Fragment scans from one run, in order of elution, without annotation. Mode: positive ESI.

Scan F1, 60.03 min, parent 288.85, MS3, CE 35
261.5150 100
233.1212 53

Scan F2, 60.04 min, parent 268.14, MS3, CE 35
212.0836 100
146.9433 2

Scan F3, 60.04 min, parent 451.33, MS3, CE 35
433.2233 66
405.3643 100
395.3021 21
387.6078 47
377.2713 50
369.3059 42
363.3068 22
347.5069 25
311.5509 20
299.5558 27
295.1774 19
293.5100 32
257.3611 18
203.2198 39
200.9590 16
175.0990 13
173.2855 15
157.0738 17

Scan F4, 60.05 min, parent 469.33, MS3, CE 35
451.2114 74
441.3860 100
411.4672 54
408.9071 26
405.3132 25
395.2051 14
307.0959 16
262.9713 12
251.0045 9
204.8578 23
201.5103 43
189.2273 69

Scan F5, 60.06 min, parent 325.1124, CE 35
307.2067 23
288.8443 100
277.2976 3
270.9686 15
269.1288 39
268.1648 30
258.8856 5
258.1574 9
252.9173 11
247.1837 11
239.1662 2
192.8648 3
173.0287 3
162.8354 11
144.9278 7
127.0802 3

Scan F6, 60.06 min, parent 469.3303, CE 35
466.3079 8
452.1871 2
451.3715 100
438.9351 5
433.1396 15
424.4849 3
423.2926 6
421.3842 3
411.2519 5
397.1163 4
361.3076 4
340.1112 3
253.0580 3
248.9341 3
248.3129 2
229.9209 4
189.2224 7
171.1179 3

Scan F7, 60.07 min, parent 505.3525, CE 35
487.2348 100
476.4315 10
469.3487 85
450.9070 52
406.2515 77
377.3193 34

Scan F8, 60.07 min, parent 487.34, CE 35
470.1854 9
469.3152 100
452.9865 4
451.3752 45
439.2853 8
429.2790 5
411.3479 32
405.2106 3
401.0931 9
393.3869 4
387.6518 6
368.3750 8
356.9949 4
271.0369 8
262.8937 4
215.0586 4
205.1704 4
201.0799 5

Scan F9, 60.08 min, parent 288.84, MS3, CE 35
271.0760 100
253.1556 8
210.9247 16

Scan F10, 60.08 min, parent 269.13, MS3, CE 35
253.2899 6
231.5318 4
213.0929 100
212.0676 40
122.1517 5

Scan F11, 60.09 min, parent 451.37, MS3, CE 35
433.3593 100
423.2337 12
421.3005 30
407.4344 25
405.6498 31
404.9933 31
393.5670 10
389.6580 9
379.7771 14
285.4680 8
263.1561 10
253.4264 9
251.3060 8
231.0829 14
225.5182 11
219.3533 7
201.0728 7
141.9850 9

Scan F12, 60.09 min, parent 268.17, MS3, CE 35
252.2791 4
212.0587 100

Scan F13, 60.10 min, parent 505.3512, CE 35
496.9336 2
487.3374 21
486.6747 8
469.2624 100
457.2398 13
451.3763 57
444.9497 3
439.2869 6
433.0474 3
431.2671 2
415.2437 11
411.3069 11
385.0796 4
363.4139 3
263.1554 2
215.2235 2
207.1612 4
173.0933 3

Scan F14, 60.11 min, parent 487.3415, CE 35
469.1663 100
451.3485 28
446.0148 3
429.3573 2
427.3729 3
423.1202 5
415.7190 3
414.8114 4
411.2995 22
396.8526 5
357.4407 9
351.4112 2
342.2590 2
303.2797 2
274.9118 4
263.2339 2
204.8768 3
188.9937 4

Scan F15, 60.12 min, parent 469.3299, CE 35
453.1478 13
452.2963 100
442.3952 5
424.4931 18
422.2766 5
414.4812 6
406.2205 7
372.0085 12
370.2233 10
362.8170 10
334.2139 9
264.2469 5
248.0039 4
232.1175 4
218.1041 7
185.1271 7

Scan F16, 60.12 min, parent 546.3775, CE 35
519.7690 98
514.6973 45
486.2985 67
171.0512 100

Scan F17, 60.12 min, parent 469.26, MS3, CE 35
451.6591 55
441.6550 32
411.1991 100
405.3352 24
381.1980 12
373.7071 15
323.3520 10
251.2394 6
215.2433 69
191.4718 12
189.2337 30

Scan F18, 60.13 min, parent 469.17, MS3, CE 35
451.3093 42
441.4888 75
424.1806 34
411.2768 46
407.2604 24
405.5363 100
283.7299 57
161.2790 43

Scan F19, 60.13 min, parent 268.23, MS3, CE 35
252.1611 7
212.1262 100

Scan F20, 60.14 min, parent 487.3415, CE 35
469.3038 100
451.2744 38
441.4552 7
439.8431 10
438.8314 4
429.2807 4
427.0123 4
423.2540 3
415.0226 6
411.2974 11
385.1985 3
357.3371 11
352.9432 5
284.8795 4
243.7215 4
175.0988 8
173.1882 5
149.1827 3

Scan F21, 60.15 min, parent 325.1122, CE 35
309.0672 7
308.1354 23
289.9581 100
284.9450 6
271.9987 18
270.1257 18
269.1563 68
268.1236 16
259.8713 5
259.2698 5
247.8747 3
241.1859 4
236.0709 8
229.2538 7
215.0453 3
214.2454 4
202.1136 4
200.0613 5

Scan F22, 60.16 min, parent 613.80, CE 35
594.8393 41
567.5876 35
551.8565 100
549.5587 41
513.0256 75
509.3064 45
499.4028 12
468.5669 27
437.4937 38
287.2777 20
233.1661 20

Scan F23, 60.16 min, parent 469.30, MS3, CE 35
451.5391 100
442.3222 16
441.3504 79
439.4187 32
433.4785 8
425.5456 20
423.1255 21
413.3208 10
411.2039 14
395.3662 29
365.0276 20
325.1674 32
318.8300 8
306.7079 17
277.2209 8
221.4321 9
215.2997 25
149.2848 26

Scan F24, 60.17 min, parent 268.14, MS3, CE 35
252.2299 6
212.1641 100

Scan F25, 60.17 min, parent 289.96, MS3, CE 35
143.8806 100

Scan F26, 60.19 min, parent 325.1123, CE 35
316.8687 8
308.9306 30
308.1321 53
291.0841 16
290.0386 86
289.2361 11
285.0898 16
278.3326 6
272.0537 21
270.2275 16
269.1933 100
268.2720 20
266.1050 14
248.2486 18
247.2968 3
245.1915 4
229.9851 6
227.9427 4

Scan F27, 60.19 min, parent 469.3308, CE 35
453.3303 21
452.3158 100
434.2876 32
429.8031 6
424.2418 11
398.3300 4
382.4385 4
380.0712 28
351.6812 4
347.3763 18
345.8448 4
293.1124 10
288.0204 5
265.2049 6
263.1652 3
206.1812 6

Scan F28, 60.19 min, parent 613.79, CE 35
596.1686 47
595.5035 27
570.3576 17
563.2267 68
555.3125 100
551.1970 41
525.0460 52
484.8881 45
476.5020 32
451.2754 35
450.2430 41
449.4210 19
437.1061 64
398.7059 93
396.4011 20
354.3228 38
330.3428 45
209.0293 19

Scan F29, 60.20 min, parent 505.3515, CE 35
488.2689 47
483.6649 5
476.5506 11
470.6584 24
470.0420 100
460.3164 6
452.2426 59
434.2885 4
421.2495 7
416.2747 16
401.7410 6
398.2042 13
370.2392 6
367.3735 6
362.3207 7
344.3095 7
312.9753 11
189.0463 4

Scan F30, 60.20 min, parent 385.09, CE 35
367.1766 100
366.4041 22
355.3851 6
348.9155 24
348.2827 9
344.0284 7
340.3983 5
330.9074 13
325.1012 58
313.1413 5
311.1875 10
306.8374 16
296.2521 8
294.9371 63
285.2340 4
276.9597 22
258.9360 5
222.8265 10

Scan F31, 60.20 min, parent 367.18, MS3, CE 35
349.6768 3
348.9792 100
336.8512 23
323.1762 4
321.3036 4
318.9808 9
307.2065 18
301.0417 7
282.9910 15
275.3480 15
274.5254 3
265.4528 5
264.6019 5
223.2556 6

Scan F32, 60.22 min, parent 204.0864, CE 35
186.0759 35
167.9197 100
162.0752 3
156.0312 22
150.0492 7
144.8993 2
143.9785 16
137.9915 26
127.0000 3
125.9649 21
113.9154 61
96.9953 3
96.0120 18

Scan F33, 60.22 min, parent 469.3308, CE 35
461.9907 9
453.2257 15
452.2697 100
425.2652 10
424.3913 18
421.9865 6
417.5027 5
414.6983 6
408.5003 4
395.1978 9
380.0930 15
371.1228 8
341.3401 7
324.0008 4
308.1363 9
267.1590 4
190.7791 7
183.1891 6

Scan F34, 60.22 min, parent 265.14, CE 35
246.9848 100
235.1322 2
229.0953 7
219.1087 37
209.0526 7
206.9899 2
205.0626 6
203.1719 9
189.1108 3

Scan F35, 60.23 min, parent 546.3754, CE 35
529.4355 62
528.5674 78
521.0363 14
518.6823 10
509.3395 14
508.3932 19
501.2214 10
494.4203 13
479.0767 17
456.0626 100
432.9966 9
429.2621 14
393.2085 10
364.2959 10
362.7966 23
281.1485 9
250.3099 21
169.9956 25

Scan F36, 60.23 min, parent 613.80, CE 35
596.6027 28
577.4632 100
525.6113 39
524.1207 19
475.1628 51
467.5145 19
434.0266 17
374.2110 17
367.3793 21
292.2208 48
232.1117 35

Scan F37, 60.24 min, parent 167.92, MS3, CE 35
150.0111 86
140.0522 15
138.0724 27
126.9399 15
125.9900 78
121.9390 11
109.9737 100
97.9743 8
70.9265 3
68.9138 2

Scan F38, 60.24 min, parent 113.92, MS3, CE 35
95.9341 100

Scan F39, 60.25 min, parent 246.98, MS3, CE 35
229.0800 100
219.2191 42
204.5531 4
203.1584 63
201.2165 31
200.5600 2
187.0309 26
171.0987 4
163.0629 6
161.3687 3
158.9863 3
134.6802 5
92.8479 3

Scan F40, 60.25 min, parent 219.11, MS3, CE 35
204.3768 13
201.2135 47
191.0841 30
177.2939 3
175.0528 49
173.0993 100
170.8736 15
165.1698 7
163.0500 23
159.2302 58
143.4959 9
134.9318 20
131.1239 5
126.9506 5
110.9198 3
107.2638 10

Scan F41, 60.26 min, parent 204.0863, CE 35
186.0843 33
167.8963 100
156.0124 27
150.0008 11
143.9665 16
137.8771 23
125.9606 26
113.9782 67
96.9521 3
95.9095 15

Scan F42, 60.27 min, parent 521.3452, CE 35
512.2488 46
506.5172 15
504.0433 13
503.2173 75
485.3517 100
476.3161 4
459.3748 16
433.2526 9
401.1778 6
395.2216 14
389.2029 7
371.4433 6
341.2714 14
326.3655 6

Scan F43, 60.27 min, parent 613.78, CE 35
597.3268 20
596.0548 37
595.2881 100
586.5110 25
585.2464 33
578.4240 17
566.2645 46
553.4958 34
547.4766 29
523.7289 21
484.3057 17
468.3498 23
465.2266 30
443.1312 44
433.2491 24
420.0546 40
361.3289 28
295.1124 19

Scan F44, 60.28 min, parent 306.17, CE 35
296.8970 23
288.8674 49
288.0331 63
276.2078 7
274.9356 14
260.1877 11
246.0272 6
245.2146 100
234.0782 6
233.2251 11
216.7931 7
204.1511 23
203.2360 5
189.1483 28
188.1285 18
180.1837 21
127.1059 5
112.9791 12

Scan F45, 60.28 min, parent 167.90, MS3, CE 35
150.1261 90
139.8742 24
138.0016 33
126.9312 5
125.9895 62
121.9717 10
109.9899 100
98.6289 2

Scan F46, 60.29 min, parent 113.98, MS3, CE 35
95.9670 100

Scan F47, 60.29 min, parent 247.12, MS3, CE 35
229.1333 100
219.3242 39
205.0313 8
203.1768 43
200.8340 21
199.0967 13
187.0368 54

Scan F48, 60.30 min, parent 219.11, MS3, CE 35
201.1494 16
191.2127 31
176.9487 22
173.0085 100
170.9925 8
162.9427 14
161.2743 4
159.0020 26
149.0069 13
134.9547 4
125.1618 5
118.9920 3

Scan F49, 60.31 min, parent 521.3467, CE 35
503.4607 19
502.4755 8
485.2480 100
477.4308 9
461.4960 3
455.7138 12
433.3661 5
407.0893 5
382.7684 4
316.3268 3
286.9917 9
281.0858 15

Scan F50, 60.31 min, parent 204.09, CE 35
186.0334 38
167.9058 100
162.0956 4
156.0105 20
150.0672 9
144.9518 3
143.9131 15
137.8927 31
127.0587 2
125.9259 19
113.9258 66
109.9462 2
96.9457 3
95.9193 17

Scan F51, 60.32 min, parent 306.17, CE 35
296.9424 23
288.9412 47
288.0982 35
285.1891 12
265.0311 8
261.8900 4
257.1990 4
253.0594 4
246.1964 8
245.1417 100
219.0511 9
200.1836 6
198.0830 8
192.0743 4
180.0164 17
142.9410 6
136.9811 15
128.9480 5

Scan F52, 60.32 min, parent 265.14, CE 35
246.9497 100
229.1449 10
219.1529 22
203.1448 14
187.1452 2

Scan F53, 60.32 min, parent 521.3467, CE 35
504.4191 100
501.6009 22
486.5175 46
485.4117 13
477.5290 58
469.2876 14
456.4153 33
454.4725 72
448.4448 18
365.0362 22
353.0927 46
351.3696 20
305.2646 13
236.8593 63
216.2144 9
195.0200 16
182.1451 13

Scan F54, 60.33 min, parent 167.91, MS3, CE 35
150.4321 2
149.8127 100
139.6876 4
138.0232 25
126.9579 12
126.0604 56
124.1026 11
122.0984 9
111.8983 3
109.9197 87
95.9960 8
79.9731 4

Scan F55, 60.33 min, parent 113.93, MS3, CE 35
95.9445 100

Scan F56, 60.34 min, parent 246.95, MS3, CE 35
228.9749 100
219.0996 34
205.1379 14
203.0885 21
201.0747 26
191.1696 7
187.0659 33
185.2084 4
183.2926 6
175.0317 9
157.1643 3
153.1415 4
135.1674 7

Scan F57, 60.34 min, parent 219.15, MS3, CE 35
201.1076 19
191.2901 12
175.0487 7
173.0490 100
163.0901 4
159.0940 10
147.1279 2
132.8677 9
123.6778 8
118.6985 7
113.1853 2
111.0922 9
109.2153 2

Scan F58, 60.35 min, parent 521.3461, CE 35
512.2713 9
503.2409 67
492.2470 4
486.7651 9
485.3253 100
459.2741 7
441.6861 7
431.6769 9
401.2672 4
390.1198 6
364.4179 4
341.0007 3
311.1923 5
299.3275 2
286.0524 2
235.2503 5

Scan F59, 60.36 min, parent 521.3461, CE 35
513.8889 5
505.1771 24
504.3832 20
501.4668 13
498.8106 9
491.0698 14
486.3021 100
469.7901 16
460.0845 6
451.1224 7
448.3726 5
440.3632 7
434.2961 6
432.1182 5
412.1293 6
406.3032 8
371.8815 5
317.0870 5

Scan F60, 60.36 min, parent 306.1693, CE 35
297.0391 15
292.0249 11
288.7784 80
288.1054 100
285.2651 20
271.0566 84
270.1084 43
256.7338 27
245.1978 92
207.2632 9
203.9079 13
189.1477 17
162.9186 15
153.0309 11
144.9021 17
120.9623 14
114.8532 31

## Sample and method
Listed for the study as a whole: food metagenome, blank sample
Acquired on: LTQ-FT (Thermo Fisher Scientific)
Sample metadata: food: Honey; organism: food metagenome
Data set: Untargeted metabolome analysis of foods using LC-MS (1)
